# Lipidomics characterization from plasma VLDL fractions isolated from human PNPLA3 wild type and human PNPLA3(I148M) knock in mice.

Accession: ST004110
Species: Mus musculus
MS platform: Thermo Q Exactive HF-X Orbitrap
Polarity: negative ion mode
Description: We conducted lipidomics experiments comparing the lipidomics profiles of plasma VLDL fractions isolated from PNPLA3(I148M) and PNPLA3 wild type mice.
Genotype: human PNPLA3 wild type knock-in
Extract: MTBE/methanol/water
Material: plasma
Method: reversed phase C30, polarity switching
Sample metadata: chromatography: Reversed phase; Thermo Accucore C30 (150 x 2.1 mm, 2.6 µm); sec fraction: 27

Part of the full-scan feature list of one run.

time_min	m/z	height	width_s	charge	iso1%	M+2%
13.27	640.8103	1.2e5	66	-	-	-
13.27	582.9092	1.2e5	34	-	-	-
13.27	814.5012	1.1e5	6	-	-	-
13.27	249.1182	9.6e4	22	-	-	-
13.27	576.8824	9.5e4	50	-	-	-
13.27	616.8706	9.4e4	56	-	-	-
13.27	362.8762	9.1e4	44	-	-	-
13.29	396.8916	1.3e5	40	-	-	-
13.30	249.9638	1.4e5	10	-	-	-
13.30	243.0603	1.2e5	13	-	-	-
13.30	315.1035	7.1e4	6	-	-	-
13.32	586.9037	2.8e5	87	-	-	-
13.32	776.5252	1.1e5	6	-	-	-
13.32	548.9484	8.6e4	15	-	-	-
13.33	574.8851	2.3e5	52	-	-	-
13.33	652.8290	1.1e5	62	-	-	-
13.33	621.8684	7.6e4	9	-	-	-
13.35	212.9107	1.8e5	4	-	-	-
13.35	929.5397	1.0e5	7	-	-	-
13.35	398.8868	7.3e4	15	-	-	-
13.36	618.8680	2.2e5	68	-	-	-
13.36	818.5857	9.0e4	14	-	-	-
13.38	604.8520	2.0e5	55	-	-	-
13.38	249.0098	1.4e5	13	-	-	-
13.38	413.0907	1.0e5	42	-	-	-
13.38	311.1693	7.8e4	43	-	-	-
13.39	538.9268	1.9e5	82	-	-	-
13.39	312.9113	1.4e5	46	-	-	-
13.40	248.9406	3.2e5	11	-	-	-
13.40	851.6308	2.2e5	9	1	47	-
13.40	400.1089	9.7e4	46	-	-	-
13.42	249.0019	3.1e5	10	-	-	-
13.42	560.8765	2.3e5	49	-	-	-
13.42	358.8994	1.7e5	27	-	-	-
13.42	414.1249	1.6e5	36	-	-	-
13.42	257.9395	1.6e5	37	-	-	-
13.42	610.8432	1.3e5	24	-	-	-
13.42	658.8203	9.1e4	47	-	-	-
13.42	314.9094	8.9e4	5	-	-	-
13.42	632.8833	7.6e4	22	-	-	-
13.45	656.8235	1.4e5	45	-	-	-
13.45	446.9066	1.0e5	35	-	-	-
13.45	294.9540	8.1e4	18	-	-	-
13.45	231.0487	8.0e4	43	-	-	-
13.46	310.9313	1.7e5	40	-	-	-
13.46	708.5473	1.6e5	7	-	-	-
13.46	777.5420	1.5e5	6	-	-	-
13.46	908.5657	9.9e4	7	-	-	-
13.46	315.1035	7.7e4	7	-	-	-
13.46	634.8815	7.4e4	41	-	-	-
13.48	249.0232	1.4e5	33	-	-	-
13.48	350.8678	9.6e4	25	-	-	-
13.48	346.9976	8.4e4	14	-	-	-
13.48	304.9145	7.8e4	19	-	-	-
13.49	342.0534	7.8e4	35	-	-	-
13.51	384.9359	2.7e5	33	-	-	-
13.51	263.9854	2.1e5	38	-	-	-
13.51	740.5259	1.6e5	6	-	-	-
13.53	325.1846	7.6e4	36	-	-	-
13.55	249.0059	2.9e5	6	-	-	-
13.55	316.9484	1.9e5	30	-	-	-
13.55	296.9820	1.8e5	36	-	-	-
13.55	378.9189	1.5e5	37	-	-	-
13.55	590.8983	8.9e4	67	-	-	-
13.55	200.9191	7.8e4	28	-	-	-
13.55	428.1020	7.8e4	29	-	-	-
13.57	357.0648	1.6e5	10	-	-	-
13.57	764.5254	1.4e5	8	1	58	-
13.57	774.5451	1.3e5	9	-	-	-
13.57	224.9767	1.2e5	10	-	-	-
13.57	249.1199	8.4e4	23	-	-	-
13.57	548.9489	7.3e4	8	-	-	-
13.58	249.9639	1.5e5	17	-	-	-
13.60	786.5668	1.8e5	11	1	65	-
13.60	880.6082	9.7e4	8	-	-	-
13.60	452.9236	8.9e4	28	-	-	-
13.60	719.5880	8.5e4	35	-	-	-
13.60	358.0859	7.6e4	17	-	-	-
13.62	278.1111	9.4e4	12	-	-	-
13.63	843.5949	1.2e5	23	-	-	-
13.63	222.8784	8.1e4	9	-	-	-
13.63	756.9464	7.8e4	14	-	-	-
13.63	239.9029	7.6e4	17	-	-	-
13.66	249.0022	2.5e5	4	-	-	-
13.66	224.9806	1.3e5	31	-	-	-
13.66	773.5355	1.3e5	9	-	-	-
13.66	331.9732	1.1e5	36	-	-	-
13.66	638.8134	7.2e4	37	-	-	-
13.67	299.9192	1.4e5	10	-	-	-
13.67	232.9321	1.1e5	7	-	-	-
13.67	250.1603	9.7e4	68	-	-	-
13.67	315.1035	7.2e4	6	-	-	-
13.69	248.9494	2.8e5	78	-	-	-
13.69	884.5656	1.4e5	9	-	-	-
13.69	642.8076	9.7e4	42	-	-	-
13.69	248.8289	9.4e4	40	-	-	-
13.69	702.5094	9.3e4	13	-	-	-
13.69	237.0757	9.2e4	36	-	-	-
13.69	230.0415	7.9e4	54	-	-	-
13.71	622.8620	2.2e5	50	-	-	-
